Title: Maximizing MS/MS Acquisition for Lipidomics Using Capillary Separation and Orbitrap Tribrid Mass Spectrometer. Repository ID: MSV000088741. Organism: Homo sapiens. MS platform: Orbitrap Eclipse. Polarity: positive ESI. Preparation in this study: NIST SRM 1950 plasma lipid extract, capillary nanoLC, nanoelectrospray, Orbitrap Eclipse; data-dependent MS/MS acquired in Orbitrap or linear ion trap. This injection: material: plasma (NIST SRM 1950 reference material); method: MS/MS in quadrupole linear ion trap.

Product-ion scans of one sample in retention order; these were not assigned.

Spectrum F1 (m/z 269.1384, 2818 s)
54.923 | 30%
55.944 | 10%
56.987 | 26%
69.095 | 6%
70.976 | 14%
81.057 | 4%
85.049 | 7%
87.998 | 7%
97.077 | 4%
98.042 | 4%
99.040 | 100%
100.086 | 47%
113.090 | 5%
154.070 | 5%
158.061 | 20%
168.219 | 4%
176.125 | 4%
200.017 | 7%
210.064 | 5%
227.799 | 5%
228.134 | 8%
235.248 | 5%

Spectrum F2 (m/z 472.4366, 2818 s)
105.115 | 12%
158.145 | 12%
166.879 | 14%
189.244 | 19%
231.088 | 20%
356.673 | 100%
357.314 | 16%
359.756 | 24%
371.697 | 20%
373.828 | 13%
374.817 | 15%
384.674 | 27%
386.056 | 13%
388.743 | 14%
393.249 | 17%
412.221 | 14%
426.186 | 15%
430.968 | 20%
446.062 | 35%
454.330 | 19%
454.822 | 19%
457.735 | 27%

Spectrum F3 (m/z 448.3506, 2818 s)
56.998 | 20%
70.997 | 22%
72.918 | 16%
85.020 | 30%
88.112 | 9%
91.036 | 10%
99.069 | 9%
100.036 | 11%
102.095 | 8%
142.005 | 7%
148.995 | 100%
149.935 | 34%
166.994 | 17%
167.850 | 12%
184.022 | 7%
296.924 | 12%
344.078 | 8%
359.938 | 14%
360.920 | 6%
361.835 | 36%
362.161 | 23%
430.150 | 10%

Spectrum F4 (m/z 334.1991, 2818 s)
56.964 | 19%
66.942 | 8%
71.065 | 11%
80.982 | 10%
82.955 | 12%
85.122 | 20%
95.045 | 16%
121.107 | 44%
123.106 | 27%
147.067 | 10%
148.959 | 100%
151.151 | 8%
163.175 | 10%
177.179 | 21%
227.091 | 13%
232.966 | 17%
241.098 | 11%
257.963 | 8%
262.987 | 8%
289.086 | 10%
291.238 | 13%
317.194 | 13%

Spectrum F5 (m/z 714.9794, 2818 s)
355.016 | 14%
355.948 | 21%
383.670 | 52%
398.710 | 17%
424.845 | 17%
425.771 | 100%
440.945 | 21%
466.983 | 20%
467.820 | 55%
468.125 | 20%
482.998 | 23%
509.928 | 89%
510.383 | 14%
513.856 | 38%
535.834 | 20%
536.926 | 16%
541.919 | 27%
563.930 | 18%
577.883 | 58%
590.683 | 14%
590.992 | 20%
605.029 | 65%

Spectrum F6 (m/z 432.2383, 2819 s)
68.960 | 4%
74.069 | 9%
82.959 | 2%
88.936 | 4%
98.974 | 4%
111.036 | 4%
119.095 | 100%
120.108 | 3%
129.059 | 3%
133.061 | 9%
135.147 | 37%
159.115 | 4%
167.152 | 5%
208.892 | 3%
227.969 | 5%
281.071 | 11%
285.314 | 3%
360.846 | 7%
361.216 | 3%
361.868 | 8%
362.216 | 4%
414.101 | 3%

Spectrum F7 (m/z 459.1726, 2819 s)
73.029 | 30%
74.076 | 20%
91.035 | 34%
149.028 | 77%
149.931 | 19%
159.018 | 43%
166.884 | 76%
168.166 | 16%
169.118 | 19%
221.114 | 56%
221.968 | 47%
225.025 | 86%
226.030 | 74%
228.137 | 18%
238.983 | 85%
240.120 | 86%
295.078 | 31%
296.060 | 22%
299.101 | 60%
300.038 | 100%
370.029 | 35%
383.369 | 47%

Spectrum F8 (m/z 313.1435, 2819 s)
54.940 | 52%
56.028 | 16%
56.954 | 44%
67.044 | 13%
69.011 | 15%
71.070 | 35%
81.054 | 38%
91.025 | 84%
91.929 | 51%
93.078 | 27%
97.036 | 32%
111.100 | 18%
121.093 | 83%
139.067 | 100%
149.037 | 70%
149.965 | 22%
185.065 | 43%
187.174 | 17%
203.152 | 92%
225.004 | 20%
226.062 | 59%
226.875 | 19%

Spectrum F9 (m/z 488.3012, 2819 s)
74.094 | 100%
95.057 | 7%
101.992 | 30%
119.109 | 34%
127.067 | 16%
146.092 | 5%
163.059 | 5%
215.121 | 4%
219.944 | 6%
268.995 | 5%
312.131 | 4%
318.181 | 19%
326.898 | 7%
327.247 | 70%
345.025 | 8%
387.093 | 6%
387.935 | 5%
389.122 | 9%
416.233 | 7%
453.044 | 5%
453.430 | 5%
471.325 | 6%

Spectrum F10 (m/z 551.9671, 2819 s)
149.085 | 6%
221.121 | 19%
222.070 | 8%
223.045 | 20%
225.074 | 13%
225.988 | 6%
227.037 | 13%
239.067 | 27%
239.926 | 15%
241.008 | 23%
297.058 | 11%
299.002 | 10%
301.008 | 11%
355.664 | 32%
371.014 | 7%
371.330 | 8%
383.002 | 7%
383.801 | 100%
424.856 | 7%
425.842 | 76%
467.840 | 52%
509.904 | 32%

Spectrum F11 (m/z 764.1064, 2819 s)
88.110 | 49%
102.108 | 100%
286.206 | 3%
355.979 | 3%
359.129 | 4%
383.977 | 7%
413.243 | 3%
425.924 | 3%
454.869 | 7%
479.859 | 3%
516.898 | 5%
525.781 | 6%
538.928 | 5%
539.232 | 5%
549.116 | 3%
553.080 | 5%
557.719 | 4%
563.140 | 4%
620.858 | 13%
623.644 | 7%
637.054 | 3%
755.675 | 3%

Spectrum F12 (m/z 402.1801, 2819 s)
73.033 | 14%
91.054 | 11%
99.036 | 100%
99.997 | 26%
128.990 | 15%
149.066 | 17%
167.068 | 20%
168.022 | 10%
171.074 | 17%
185.090 | 14%
221.045 | 29%
222.144 | 29%
225.064 | 80%
225.951 | 84%
227.020 | 10%
239.110 | 37%
240.118 | 39%
295.103 | 17%
296.113 | 68%
300.007 | 38%
313.080 | 9%
314.149 | 22%

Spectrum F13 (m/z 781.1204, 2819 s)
86.088 | 7%
88.125 | 100%
147.067 | 16%
184.115 | 32%
383.874 | 7%
425.797 | 14%
467.697 | 7%
509.830 | 11%
524.802 | 10%
525.202 | 8%
552.063 | 42%
567.680 | 7%
576.781 | 14%
582.839 | 11%
583.951 | 22%
584.346 | 7%
591.851 | 6%
597.453 | 10%
598.551 | 22%
601.951 | 6%
722.238 | 10%
722.652 | 10%

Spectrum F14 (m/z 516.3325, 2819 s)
80.918 | 2%
88.091 | 24%
89.081 | 7%
90.024 | 2%
102.100 | 100%
119.020 | 17%
135.159 | 4%
281.133 | 5%
285.277 | 3%
327.056 | 2%
355.396 | 18%
412.654 | 2%
415.231 | 4%
460.072 | 2%

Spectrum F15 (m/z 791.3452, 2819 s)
85.889 | 7%
100.113 | 6%
101.964 | 10%
112.980 | 5%
121.018 | 8%
184.064 | 100%
264.140 | 4%
314.391 | 53%
315.245 | 63%
378.959 | 4%
384.738 | 5%
469.213 | 4%
521.599 | 4%
531.826 | 7%
538.539 | 5%
549.404 | 6%
601.080 | 4%
614.555 | 4%
636.699 | 4%
651.706 | 19%
732.164 | 13%
775.348 | 18%

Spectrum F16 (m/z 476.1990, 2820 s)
72.994 | 41%
88.108 | 91%
102.038 | 32%
123.085 | 29%
142.037 | 100%
167.018 | 67%
202.042 | 27%
220.966 | 25%
222.140 | 34%
223.110 | 48%
224.000 | 34%
225.040 | 40%
227.205 | 35%
227.903 | 22%
239.115 | 29%
240.029 | 63%
241.152 | 58%
298.021 | 44%
301.052 | 40%
370.159 | 26%
372.052 | 65%
461.448 | 23%

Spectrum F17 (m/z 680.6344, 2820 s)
209.117 | 16%
312.256 | 25%
369.258 | 9%
388.886 | 16%
404.434 | 9%
428.673 | 10%
429.902 | 18%
430.827 | 14%
472.801 | 16%
485.777 | 11%
494.969 | 19%
495.402 | 41%
514.709 | 25%
515.040 | 12%
530.107 | 12%
551.428 | 100%
556.907 | 43%
607.416 | 84%
607.833 | 11%
627.666 | 21%
662.562 | 57%
663.527 | 23%

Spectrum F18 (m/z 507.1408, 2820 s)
73.986 | 11%
88.121 | 17%
122.982 | 74%
123.970 | 23%
202.116 | 6%
322.809 | 6%
353.892 | 23%
363.250 | 6%
367.243 | 8%
380.750 | 13%
381.764 | 100%
383.864 | 7%
395.778 | 11%
412.186 | 7%
418.674 | 7%
423.018 | 8%
423.722 | 25%
424.026 | 18%
431.049 | 7%
462.356 | 7%
465.742 | 13%
490.329 | 8%

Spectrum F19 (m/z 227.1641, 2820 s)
54.965 | 100%
56.996 | 2%
69.075 | 3%
73.021 | 19%
83.097 | 46%
100.062 | 3%
209.009 | 2%

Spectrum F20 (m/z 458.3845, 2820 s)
88.102 | 100%
109.135 | 8%
127.065 | 78%
133.081 | 6%
139.144 | 6%
181.076 | 14%
199.096 | 55%
203.095 | 35%
227.040 | 9%
270.194 | 7%
272.912 | 7%
286.019 | 11%
308.291 | 61%
308.828 | 9%
315.183 | 7%
322.771 | 7%
357.083 | 8%
358.743 | 12%
362.254 | 6%
402.998 | 6%
405.146 | 7%
416.447 | 13%

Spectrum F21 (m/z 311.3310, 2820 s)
54.941 | 3%
56.966 | 15%
69.010 | 5%
71.042 | 5%
73.025 | 13%
81.071 | 3%
83.041 | 5%
85.046 | 3%
91.019 | 26%
101.013 | 3%
109.149 | 3%
111.006 | 4%
123.115 | 4%
135.172 | 2%
142.129 | 3%
177.079 | 3%
209.074 | 3%
221.052 | 70%
225.082 | 43%
227.079 | 9%
239.108 | 100%
293.277 | 4%

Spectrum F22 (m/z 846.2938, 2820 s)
73.051 | 22%
148.885 | 18%
165.021 | 15%
166.875 | 30%
184.144 | 24%
220.991 | 85%
224.881 | 50%
226.981 | 19%
239.026 | 100%
285.191 | 16%
286.324 | 25%
295.065 | 62%
298.782 | 47%
299.315 | 30%
369.022 | 15%
377.185 | 23%
400.728 | 20%
441.819 | 29%
466.375 | 19%
573.645 | 25%
641.281 | 17%
846.293 | 36%

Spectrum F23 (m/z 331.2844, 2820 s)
54.992 | 8%
56.960 | 15%
72.994 | 7%
80.951 | 10%
83.039 | 7%
88.902 | 5%
91.072 | 15%
92.069 | 5%
95.029 | 7%
97.033 | 12%
99.027 | 100%
111.028 | 6%
116.941 | 6%
122.998 | 9%
146.972 | 6%
148.959 | 15%
161.010 | 7%
177.021 | 7%
215.153 | 5%
229.079 | 12%
241.076 | 5%
312.995 | 5%

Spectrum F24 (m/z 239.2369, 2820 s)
56.889 | 41%
58.979 | 18%
71.035 | 12%
72.933 | 56%
81.060 | 20%
83.063 | 16%
89.016 | 49%
91.073 | 78%
95.108 | 24%
97.027 | 18%
102.114 | 40%
105.016 | 61%
109.034 | 21%
119.058 | 12%
121.067 | 13%
123.041 | 35%
133.062 | 29%
137.135 | 12%
148.923 | 17%
160.966 | 14%
163.066 | 13%
221.164 | 100%

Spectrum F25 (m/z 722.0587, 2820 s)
216.131 | 53%
309.722 | 40%
345.152 | 41%
357.722 | 41%
358.949 | 69%
387.050 | 45%
402.970 | 45%
468.701 | 100%
497.182 | 44%
524.195 | 80%
526.663 | 41%
528.027 | 64%
541.757 | 43%
551.817 | 37%
555.274 | 54%
556.682 | 79%
575.954 | 60%
582.900 | 54%
597.400 | 84%
634.104 | 41%
638.931 | 45%
660.898 | 78%

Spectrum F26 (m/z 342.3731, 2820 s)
54.941 | 24%
57.011 | 90%
68.982 | 34%
71.030 | 23%
72.907 | 13%
74.021 | 12%
81.103 | 11%
83.101 | 16%
85.061 | 19%
91.096 | 25%
99.057 | 100%
99.989 | 22%
109.880 | 11%
111.919 | 13%
120.930 | 11%
123.063 | 14%
138.818 | 11%
240.085 | 16%
286.290 | 14%
297.036 | 13%
324.289 | 20%
326.039 | 21%

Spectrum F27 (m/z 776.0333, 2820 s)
102.113 | 62%
374.755 | 20%
384.695 | 26%
428.655 | 22%
443.782 | 23%
444.971 | 19%
470.874 | 49%
485.916 | 30%
513.039 | 27%
514.081 | 99%
517.884 | 41%
524.926 | 28%
529.006 | 32%
545.822 | 22%
549.927 | 22%
566.805 | 26%
567.114 | 25%
581.903 | 100%
608.375 | 28%
608.913 | 31%
719.094 | 61%
760.924 | 32%

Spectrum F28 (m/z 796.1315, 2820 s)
86.022 | 8%
147.809 | 11%
184.094 | 77%
356.726 | 13%
373.197 | 7%
384.853 | 9%
426.886 | 13%
441.911 | 7%
468.750 | 22%
469.183 | 17%
484.761 | 16%
488.809 | 8%
510.863 | 18%
521.414 | 7%
525.753 | 25%
552.963 | 100%
555.952 | 8%
558.076 | 13%
584.923 | 56%
585.767 | 8%
593.354 | 8%
613.600 | 9%

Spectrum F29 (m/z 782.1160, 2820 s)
86.006 | 4%
184.037 | 100%
510.960 | 4%
525.951 | 4%
552.889 | 12%
584.960 | 10%
599.452 | 2%

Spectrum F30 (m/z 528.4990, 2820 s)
84.962 | 3%
85.979 | 5%
87.919 | 2%
102.109 | 100%
103.127 | 19%
104.105 | 50%
104.891 | 2%
123.007 | 4%
184.108 | 55%
199.086 | 2%
202.103 | 3%
346.259 | 2%
403.424 | 3%
452.258 | 2%
456.525 | 2%
511.432 | 12%

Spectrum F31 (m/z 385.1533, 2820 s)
73.003 | 39%
73.982 | 24%
91.017 | 29%
149.000 | 43%
161.962 | 18%
166.919 | 33%
221.065 | 32%
222.117 | 24%
223.034 | 53%
224.984 | 90%
226.088 | 33%
227.021 | 100%
239.080 | 26%
240.081 | 24%
241.107 | 59%
297.075 | 29%
298.184 | 31%
298.987 | 18%
301.114 | 37%
315.017 | 19%
327.169 | 14%
358.822 | 67%

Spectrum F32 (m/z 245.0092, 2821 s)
54.961 | 87%
55.927 | 31%
57.030 | 22%
72.962 | 19%
83.093 | 70%
83.973 | 52%
95.027 | 18%
99.013 | 100%
104.967 | 16%
107.128 | 26%
109.051 | 19%
119.016 | 45%
144.989 | 61%
160.960 | 70%
163.002 | 90%
174.973 | 16%
178.950 | 20%
189.014 | 16%
203.033 | 16%
216.996 | 53%
218.871 | 16%
227.031 | 16%

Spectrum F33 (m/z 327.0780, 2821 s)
56.911 | 7%
72.982 | 14%
85.011 | 8%
88.940 | 4%
91.038 | 7%
93.042 | 4%
98.887 | 25%
102.133 | 12%
149.161 | 3%
153.021 | 5%
153.993 | 4%
164.983 | 4%
184.074 | 4%
221.076 | 93%
225.046 | 42%
226.935 | 6%
229.137 | 6%
234.126 | 8%
238.098 | 5%
239.073 | 100%
252.099 | 5%
268.923 | 4%

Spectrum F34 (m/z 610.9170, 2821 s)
73.053 | 14%
220.897 | 15%
239.043 | 10%
240.092 | 13%
284.817 | 13%
286.240 | 8%
299.203 | 16%
300.077 | 21%
355.059 | 75%
356.084 | 100%
356.997 | 16%
415.906 | 8%
426.844 | 11%
468.811 | 10%
483.718 | 6%
490.494 | 8%
510.944 | 15%
511.264 | 7%
514.955 | 6%
519.795 | 6%
542.901 | 8%
610.911 | 8%

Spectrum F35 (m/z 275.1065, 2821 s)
56.988 | 26%
68.999 | 9%
71.009 | 6%
83.049 | 10%
95.116 | 5%
105.067 | 100%
109.022 | 7%
111.020 | 7%
121.058 | 10%
123.085 | 14%
137.114 | 6%
149.078 | 9%
151.036 | 7%
160.965 | 13%
173.050 | 7%
175.118 | 8%
187.146 | 9%
197.019 | 33%
215.104 | 6%
217.148 | 6%
233.019 | 10%
257.169 | 20%

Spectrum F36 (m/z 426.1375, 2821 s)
56.933 | 3%
58.912 | 7%
71.040 | 5%
88.073 | 7%
101.014 | 8%
117.043 | 3%
143.959 | 2%
228.845 | 11%
229.169 | 9%
271.012 | 22%
349.068 | 6%
354.755 | 3%
355.758 | 100%
356.394 | 4%
356.868 | 2%
357.865 | 3%
369.770 | 7%
383.772 | 19%
397.742 | 2%

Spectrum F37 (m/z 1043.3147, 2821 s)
230.008 | 10%
354.910 | 11%
355.353 | 25%
356.708 | 30%
371.334 | 10%
385.014 | 30%
426.755 | 52%
441.728 | 11%
468.827 | 39%
501.131 | 9%
510.982 | 82%
525.905 | 31%
552.925 | 100%
553.415 | 42%
556.899 | 21%
576.478 | 16%
578.664 | 16%
584.826 | 14%
585.140 | 22%
629.009 | 9%
871.013 | 13%
958.734 | 12%

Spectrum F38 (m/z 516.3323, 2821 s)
56.973 | 16%
73.013 | 42%
85.048 | 27%
91.094 | 48%
103.114 | 62%
119.104 | 35%
135.010 | 22%
158.831 | 21%
192.005 | 16%
221.165 | 61%
224.981 | 89%
238.939 | 100%
239.288 | 62%
284.957 | 23%
295.153 | 19%
355.035 | 33%
355.355 | 17%
356.073 | 35%
379.179 | 16%
414.361 | 16%
426.187 | 15%
481.440 | 32%

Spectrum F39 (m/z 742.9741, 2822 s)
184.042 | 17%
383.814 | 13%
411.866 | 24%
425.763 | 9%
426.291 | 17%
426.937 | 22%
427.718 | 8%
440.766 | 10%
453.795 | 42%
467.688 | 16%
482.781 | 8%
495.584 | 19%
495.951 | 47%
509.813 | 16%
510.198 | 9%
510.871 | 56%
524.777 | 19%
537.945 | 100%
560.773 | 16%
578.045 | 12%
619.700 | 30%
620.063 | 21%

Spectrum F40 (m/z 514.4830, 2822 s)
73.973 | 11%
102.112 | 24%
108.973 | 10%
121.137 | 12%
194.935 | 11%
326.865 | 10%
351.103 | 13%
356.726 | 16%
357.335 | 13%
357.909 | 53%
372.051 | 28%
385.703 | 50%
386.673 | 12%
399.712 | 100%
400.157 | 12%
403.261 | 28%
421.305 | 12%
427.486 | 9%
441.921 | 14%
459.262 | 9%
474.086 | 13%
479.683 | 9%

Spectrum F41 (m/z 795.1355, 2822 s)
123.054 | 20%
184.042 | 100%
399.797 | 11%
410.927 | 9%
425.722 | 10%
428.845 | 10%
469.569 | 9%
479.657 | 11%
480.986 | 11%
482.764 | 25%
483.398 | 11%
497.084 | 9%
510.034 | 9%
511.425 | 10%
524.122 | 10%
551.804 | 14%
552.134 | 61%
563.436 | 16%
583.777 | 21%
584.119 | 64%
587.770 | 9%
639.730 | 14%

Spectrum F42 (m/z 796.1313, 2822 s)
86.029 | 19%
103.055 | 26%
124.948 | 14%
147.031 | 14%
184.056 | 32%
346.028 | 17%
367.346 | 22%
374.672 | 15%
440.816 | 16%
443.995 | 25%
453.739 | 14%
470.723 | 28%
474.727 | 14%
513.937 | 17%
527.675 | 27%
531.228 | 21%
553.927 | 18%
554.911 | 100%
556.001 | 14%
585.177 | 14%
587.012 | 65%
618.333 | 32%

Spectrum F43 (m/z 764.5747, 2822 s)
85.935 | 4%
102.135 | 11%
123.072 | 2%
183.985 | 100%
264.231 | 4%
283.246 | 3%
521.625 | 2%
526.456 | 3%
625.534 | 6%
625.966 | 4%
679.277 | 3%
679.687 | 3%
749.053 | 2%

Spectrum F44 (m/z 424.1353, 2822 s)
54.934 | 7%
56.905 | 10%
85.057 | 9%
88.071 | 10%
99.025 | 100%
102.077 | 19%
133.004 | 8%
143.092 | 6%
183.994 | 6%
238.810 | 5%
239.199 | 6%
259.026 | 4%
263.155 | 4%
284.767 | 4%
340.133 | 4%
352.281 | 5%
353.930 | 28%
354.907 | 8%
355.331 | 5%
362.336 | 5%
381.978 | 8%
407.235 | 4%

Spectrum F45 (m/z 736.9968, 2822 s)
73.962 | 27%
88.081 | 44%
372.674 | 16%
384.793 | 26%
426.793 | 56%
442.857 | 22%
468.725 | 29%
469.034 | 24%
509.769 | 23%
510.805 | 75%
511.226 | 26%
525.875 | 29%
552.727 | 37%
553.084 | 45%
553.972 | 15%
584.815 | 22%
585.183 | 17%
619.743 | 41%
620.204 | 18%
658.978 | 100%
709.268 | 17%
718.878 | 22%

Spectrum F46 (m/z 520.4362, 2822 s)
73.970 | 17%
84.999 | 10%
89.073 | 6%
104.137 | 75%
158.957 | 6%
160.103 | 6%
161.042 | 5%
166.939 | 5%
184.036 | 100%
224.834 | 6%
226.160 | 8%
257.031 | 6%
264.024 | 12%
282.064 | 8%
299.361 | 5%
300.196 | 8%
345.176 | 5%
383.204 | 15%
384.038 | 5%
477.684 | 8%
501.996 | 7%
502.467 | 24%

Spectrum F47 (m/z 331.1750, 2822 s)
54.970 | 6%
70.938 | 15%
73.033 | 5%
81.046 | 10%
91.008 | 5%
92.011 | 8%
95.078 | 17%
96.980 | 6%
98.967 | 100%
101.026 | 6%
108.036 | 7%
111.053 | 5%
113.952 | 5%
117.012 | 6%
121.091 | 6%
123.082 | 6%
163.015 | 6%
197.047 | 4%
229.031 | 10%
270.880 | 19%
271.283 | 6%
313.231 | 13%

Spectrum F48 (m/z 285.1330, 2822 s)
57.053 | 96%
62.940 | 49%
68.997 | 28%
80.958 | 30%
83.022 | 42%
84.960 | 39%
88.079 | 59%
89.009 | 54%
99.052 | 100%
103.037 | 25%
109.038 | 38%
121.058 | 31%
124.975 | 24%
142.044 | 95%
142.968 | 73%
144.036 | 100%
169.126 | 28%
183.100 | 31%
243.104 | 42%
268.923 | 63%
269.238 | 24%
271.091 | 28%

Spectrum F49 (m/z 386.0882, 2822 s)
72.929 | 9%
73.936 | 14%
90.967 | 11%
99.019 | 13%
148.956 | 13%
150.032 | 9%
167.099 | 10%
168.085 | 7%
219.055 | 18%
221.159 | 11%
222.129 | 18%
225.041 | 38%
225.974 | 43%
226.987 | 6%
239.092 | 11%
240.036 | 22%
244.929 | 15%
262.917 | 13%
295.990 | 9%
300.011 | 11%
327.078 | 5%
357.727 | 100%

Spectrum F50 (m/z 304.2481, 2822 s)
55.068 | 18%
68.964 | 100%
69.920 | 11%
70.900 | 11%
72.971 | 13%
81.000 | 17%
88.030 | 9%
99.055 | 56%
100.985 | 10%
108.003 | 10%
113.069 | 40%
116.856 | 13%
143.066 | 11%
157.155 | 9%
159.930 | 9%
167.071 | 11%
199.203 | 11%
212.148 | 12%
215.146 | 24%
268.996 | 10%
286.072 | 8%
287.009 | 10%

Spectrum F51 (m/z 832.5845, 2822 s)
72.970 | 5%
123.109 | 5%
147.023 | 11%
156.094 | 9%
184.033 | 100%
221.217 | 16%
225.083 | 8%
239.179 | 4%
284.950 | 9%
298.903 | 23%
341.223 | 6%
354.910 | 26%
355.237 | 15%
415.222 | 9%
478.360 | 6%
509.019 | 9%
509.549 | 7%
597.890 | 5%
627.574 | 15%
649.560 | 98%
773.372 | 30%
773.718 | 29%

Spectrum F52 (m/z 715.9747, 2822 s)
356.836 | 18%
386.696 | 58%
400.753 | 44%
402.651 | 20%
427.776 | 18%
428.781 | 65%
442.919 | 22%
470.885 | 68%
479.838 | 15%
485.703 | 19%
495.829 | 22%
498.885 | 17%
512.878 | 100%
516.939 | 35%
523.850 | 60%
537.849 | 22%
544.883 | 26%
565.857 | 27%
566.833 | 19%
581.012 | 39%
593.892 | 20%
608.010 | 33%

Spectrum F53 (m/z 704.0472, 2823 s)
123.163 | 14%
184.067 | 100%
240.117 | 18%
301.003 | 15%
355.934 | 22%
358.671 | 16%
359.108 | 15%
398.776 | 16%
412.663 | 18%
426.727 | 39%
427.209 | 14%
468.790 | 36%
510.819 | 23%
523.805 | 16%
524.934 | 16%
525.935 | 84%
549.797 | 17%
553.038 | 39%
570.884 | 15%
584.964 | 25%
661.961 | 20%
686.110 | 16%

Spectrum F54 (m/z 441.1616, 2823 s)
66.918 | 4%
83.040 | 3%
88.099 | 5%
99.023 | 100%
111.032 | 4%
135.094 | 3%
158.947 | 7%
265.132 | 3%
315.095 | 2%
352.063 | 56%
354.884 | 3%
357.074 | 7%
370.692 | 6%
371.071 | 5%
381.237 | 4%
398.700 | 4%
399.065 | 4%

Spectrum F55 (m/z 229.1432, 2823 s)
54.975 | 28%
57.013 | 8%
69.027 | 47%
72.951 | 8%
81.069 | 6%
83.055 | 14%
88.027 | 30%
95.008 | 9%
97.072 | 8%
100.102 | 100%
101.042 | 6%
105.056 | 8%
107.987 | 6%
109.112 | 8%
111.027 | 4%
114.080 | 27%
115.142 | 21%
142.060 | 6%
150.964 | 18%
159.082 | 8%
173.100 | 5%
182.974 | 5%

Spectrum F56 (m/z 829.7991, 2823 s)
70.964 | 3%
83.038 | 3%
85.102 | 4%
95.109 | 10%
97.101 | 3%
112.996 | 3%
123.111 | 5%
176.989 | 3%
183.922 | 24%
207.185 | 2%
225.245 | 7%
272.226 | 4%
491.448 | 3%
523.564 | 49%
524.336 | 4%
563.320 | 3%
570.100 | 6%
570.538 | 100%
571.135 | 9%
623.273 | 3%
646.454 | 15%
770.844 | 4%

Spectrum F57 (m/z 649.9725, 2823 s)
355.679 | 16%
356.734 | 13%
357.365 | 12%
357.814 | 11%
371.414 | 13%
382.007 | 30%
396.694 | 14%
400.330 | 13%
423.805 | 21%
438.740 | 15%
442.166 | 12%
456.733 | 15%
465.799 | 41%
466.105 | 13%
483.960 | 14%
497.932 | 17%
507.958 | 70%
521.198 | 13%
521.620 | 13%
523.099 | 33%
549.914 | 100%
550.324 | 11%

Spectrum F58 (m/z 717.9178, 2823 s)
184.008 | 20%
356.804 | 15%
386.731 | 87%
414.924 | 15%
428.794 | 91%
443.751 | 33%
469.823 | 15%
470.973 | 49%
479.763 | 19%
484.735 | 17%
485.745 | 42%
495.838 | 34%
512.907 | 100%
516.899 | 46%
523.814 | 46%
544.857 | 38%
551.782 | 17%
565.979 | 47%
566.750 | 20%
580.964 | 71%
593.953 | 38%
607.976 | 68%

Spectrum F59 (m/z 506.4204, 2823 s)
71.028 | 5%
74.026 | 11%
88.074 | 100%
305.196 | 2%
328.141 | 3%
334.753 | 2%
359.981 | 2%
384.825 | 3%
420.038 | 3%
446.441 | 4%

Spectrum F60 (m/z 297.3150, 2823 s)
54.957 | 30%
56.931 | 25%
69.019 | 18%
71.021 | 11%
72.958 | 21%
75.049 | 8%
83.039 | 13%
85.020 | 11%
91.048 | 16%
93.024 | 15%
95.056 | 13%
97.082 | 14%
121.079 | 10%
139.005 | 9%
225.016 | 37%
226.047 | 19%
226.998 | 100%
229.004 | 12%
279.224 | 10%
280.939 | 15%
282.746 | 9%
283.138 | 9%

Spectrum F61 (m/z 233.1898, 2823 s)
54.921 | 10%
56.962 | 100%
59.049 | 21%
97.077 | 10%
100.059 | 15%
105.043 | 16%
107.095 | 28%
109.135 | 12%
121.129 | 19%
130.985 | 10%
135.037 | 19%
148.954 | 23%
159.069 | 17%
162.897 | 19%
176.818 | 29%
177.171 | 23%
178.037 | 16%
187.188 | 17%
191.084 | 13%
204.999 | 18%
215.118 | 32%
217.099 | 14%

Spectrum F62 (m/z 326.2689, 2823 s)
56.994 | 5%
59.009 | 20%
71.098 | 8%
74.082 | 4%
81.036 | 3%
84.024 | 3%
85.017 | 6%
88.070 | 9%
89.119 | 5%
94.968 | 8%
117.113 | 6%
120.983 | 10%
157.010 | 2%
164.139 | 3%
165.147 | 4%
175.148 | 3%
183.058 | 11%
192.977 | 3%
241.987 | 100%
283.761 | 2%
284.171 | 9%
308.179 | 6%

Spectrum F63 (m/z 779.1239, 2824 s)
88.035 | 48%
102.076 | 31%
353.971 | 23%
356.651 | 33%
428.764 | 54%
429.885 | 47%
443.916 | 23%
458.985 | 26%
470.893 | 24%
471.752 | 54%
487.588 | 41%
512.131 | 20%
512.863 | 51%
514.095 | 100%
525.816 | 22%
544.921 | 25%
545.890 | 78%
567.085 | 22%
581.899 | 80%
594.955 | 39%
609.019 | 28%
719.005 | 64%
